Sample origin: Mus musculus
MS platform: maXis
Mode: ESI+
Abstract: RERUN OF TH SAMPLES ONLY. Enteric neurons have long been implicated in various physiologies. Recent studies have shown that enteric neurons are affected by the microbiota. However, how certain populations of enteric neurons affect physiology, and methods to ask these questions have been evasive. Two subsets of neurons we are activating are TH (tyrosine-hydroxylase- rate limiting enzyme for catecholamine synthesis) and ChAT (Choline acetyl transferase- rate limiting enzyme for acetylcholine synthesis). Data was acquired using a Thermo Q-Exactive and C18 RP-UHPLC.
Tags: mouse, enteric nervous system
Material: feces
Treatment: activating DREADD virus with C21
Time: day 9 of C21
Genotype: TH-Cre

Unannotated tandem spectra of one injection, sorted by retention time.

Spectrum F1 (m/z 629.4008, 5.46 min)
288.931 6 / 405.999 5 / 605.296 19 / 606.305 6 / 619.340 6 / 629.406 100

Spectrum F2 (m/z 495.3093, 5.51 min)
85.030 6 / 123.046 7 / 151.120 3 / 181.106 4 / 298.897 4 / 310.890 3 / 333.244 6 / 334.244 4 / 435.274 6 / 493.272 4 / 495.308 100

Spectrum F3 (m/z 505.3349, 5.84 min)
171.118 4 / 189.167 5 / 203.182 11 / 207.138 5 / 411.322 8 / 439.326 4 / 503.374 4 / 505.335 100

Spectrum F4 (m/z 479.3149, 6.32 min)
423.176 2 / 479.314 100

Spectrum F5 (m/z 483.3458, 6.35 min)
412.892 2 / 413.383 2 / 467.345 2 / 480.316 12 / 481.326 17 / 483.346 100

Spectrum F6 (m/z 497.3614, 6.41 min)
109.102 4 / 121.101 2 / 133.101 3 / 135.120 2 / 147.120 5 / 184.075 2 / 201.165 3 / 203.180 3 / 219.174 3 / 291.232 3 / 457.372 3 / 458.370 3 / 495.308 22 / 497.360 100

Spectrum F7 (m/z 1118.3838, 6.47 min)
497.362 49 / 498.365 14 / 499.363 4 / 515.369 3 / 644.011 100 / 645.016 12 / 646.023 3

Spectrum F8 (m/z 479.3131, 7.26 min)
95.085 26 / 107.089 23 / 119.088 31 / 135.118 21 / 163.158 20 / 173.139 24 / 177.164 34 / 205.160 19 / 243.212 19 / 247.204 26 / 325.225 18 / 441.377 33 / 477.333 41 / 479.315 100

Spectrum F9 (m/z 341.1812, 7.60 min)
110.980 7 / 111.985 7 / 133.002 8 / 165.048 5 / 179.078 6 / 193.056 9 / 203.065 6 / 213.098 6 / 223.060 7 / 224.070 7 / 229.075 6 / 233.093 6 / 251.098 7 / 341.180 100

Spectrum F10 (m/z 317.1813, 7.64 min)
97.969 4 / 110.978 11 / 119.019 4 / 119.085 4 / 161.097 4 / 190.055 5 / 208.063 4 / 279.133 7 / 317.181 100

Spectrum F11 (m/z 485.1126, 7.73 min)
80.950 6 / 220.937 5 / 319.113 7 / 375.178 7 / 485.113 100

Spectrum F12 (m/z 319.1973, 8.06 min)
97.067 11 / 110.979 8 / 119.084 9 / 123.017 8 / 133.105 9 / 153.025 9 / 215.115 9 / 257.107 9 / 319.195 100

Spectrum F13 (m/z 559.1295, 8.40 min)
216.925 3 / 301.069 2 / 559.132 100

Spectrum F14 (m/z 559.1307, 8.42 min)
223.061 1 / 301.064 1 / 357.067 2 / 559.133 100

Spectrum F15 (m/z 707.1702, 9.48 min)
223.069 2 / 287.008 2 / 299.068 1 / 355.071 2 / 357.069 4 / 360.027 2 / 431.088 1 / 664.999 1 / 707.169 100

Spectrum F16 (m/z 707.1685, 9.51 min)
184.891 1 / 208.892 1 / 223.068 1 / 284.817 1 / 299.066 1 / 301.064 1 / 342.772 1 / 355.069 1 / 356.074 1 / 357.067 3 / 358.071 1 / 360.024 2 / 371.107 1 / 707.169 100

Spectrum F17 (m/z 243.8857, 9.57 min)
83.063 5 / 107.061 9 / 115.967 12 / 124.089 100 / 133.979 8 / 148.089 28 / 165.116 11 / 174.866 7 / 210.885 7 / 228.898 9

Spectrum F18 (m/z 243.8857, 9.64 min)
74.942 5 / 107.061 6 / 115.966 5 / 124.089 100 / 133.977 10 / 143.974 5 / 148.089 19 / 165.117 13 / 185.084 5 / 192.876 5 / 210.886 7 / 228.898 9 / 230.894 5

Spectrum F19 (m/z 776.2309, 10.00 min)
223.066 28 / 225.047 13 / 281.054 13 / 299.061 22 / 355.074 100 / 356.071 27 / 357.073 16 / 359.031 30 / 360.033 13 / 361.025 15 / 371.100 24 / 372.106 15 / 429.092 23 / 503.109 13

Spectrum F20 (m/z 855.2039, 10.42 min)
223.066 9 / 285.010 7 / 299.064 18 / 300.063 8 / 355.072 32 / 356.073 25 / 357.068 29 / 358.073 8 / 359.031 14 / 371.101 13 / 373.100 9 / 430.092 8 / 431.088 9 / 855.206 100

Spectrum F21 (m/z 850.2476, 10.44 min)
223.066 31 / 281.053 12 / 285.014 14 / 299.065 30 / 300.065 10 / 341.019 10 / 355.072 100 / 356.072 29 / 357.078 13 / 359.030 25 / 371.103 38 / 372.104 18 / 429.092 24 / 445.119 11

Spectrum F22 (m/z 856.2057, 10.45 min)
190.903 13 / 285.010 6 / 299.069 11 / 300.072 6 / 355.070 24 / 356.069 14 / 357.074 19 / 358.069 11 / 361.028 7 / 371.103 8 / 373.104 9 / 431.086 7 / 432.091 6 / 856.203 100

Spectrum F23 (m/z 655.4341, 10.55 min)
117.962 2 / 255.139 2 / 307.191 1 / 417.241 2 / 443.296 2 / 445.271 23 / 446.274 8 / 460.297 75 / 461.300 22 / 462.302 4 / 479.323 2 / 655.433 100

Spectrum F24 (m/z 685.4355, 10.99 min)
123.046 6 / 182.101 5 / 293.137 6 / 316.199 6 / 683.313 6 / 683.427 10 / 685.435 100

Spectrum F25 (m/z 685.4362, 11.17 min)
158.968 1 / 178.098 1 / 216.925 1 / 218.920 1 / 233.119 1 / 245.083 1 / 304.985 1 / 685.435 100

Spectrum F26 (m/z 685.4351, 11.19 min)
685.435 100

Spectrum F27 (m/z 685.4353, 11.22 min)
685.435 100

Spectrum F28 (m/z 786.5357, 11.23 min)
122.099 24 / 123.101 6 / 124.089 100 / 125.093 8 / 216.928 4 / 439.202 5 / 495.266 24 / 496.264 9 / 551.332 30 / 552.333 10 / 607.392 45 / 608.397 19 / 663.448 31 / 664.460 9

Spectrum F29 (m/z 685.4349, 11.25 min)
685.435 100

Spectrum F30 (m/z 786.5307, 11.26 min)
107.972 4 / 122.099 29 / 124.090 100 / 125.093 8 / 226.955 4 / 495.270 25 / 496.274 6 / 497.276 4 / 551.331 35 / 552.331 9 / 607.392 38 / 608.402 7 / 663.450 30 / 664.462 14

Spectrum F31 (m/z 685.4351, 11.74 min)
90.980 4 / 107.970 2 / 156.992 2 / 158.965 2 / 175.034 2 / 209.082 2 / 216.924 2 / 226.955 5 / 263.127 2 / 323.151 1 / 379.217 2 / 683.360 2 / 683.622 2 / 685.437 100

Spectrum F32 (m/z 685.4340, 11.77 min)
90.979 4 / 158.966 5 / 216.926 7 / 223.097 2 / 226.955 5 / 255.127 2 / 683.625 2 / 685.435 100

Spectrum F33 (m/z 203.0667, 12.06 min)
133.978 9 / 143.973 4 / 155.064 4 / 159.094 9 / 163.037 12 / 170.087 7 / 187.039 5 / 188.043 11 / 203.066 100

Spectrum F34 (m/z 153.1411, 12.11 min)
96.082 12 / 107.074 3 / 111.095 5 / 122.082 4 / 124.090 4 / 125.111 13 / 153.141 100

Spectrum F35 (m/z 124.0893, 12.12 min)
77.042 4 / 79.057 12 / 80.056 1 / 81.074 2 / 83.063 2 / 95.051 2 / 105.047 3 / 106.068 20 / 107.075 27 / 108.079 3 / 120.084 9 / 121.091 39 / 122.099 100 / 124.088 7

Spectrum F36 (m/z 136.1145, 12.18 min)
91.055 3 / 93.072 4 / 106.067 11 / 120.084 24 / 121.091 100 / 122.094 12 / 134.100 6 / 136.114 39

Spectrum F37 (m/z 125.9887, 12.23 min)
57.937 7 / 59.932 10 / 67.939 5 / 74.941 14 / 84.962 100 / 92.950 8 / 96.899 6 / 101.952 21 / 102.974 11 / 103.945 6 / 116.974 37 / 119.959 8
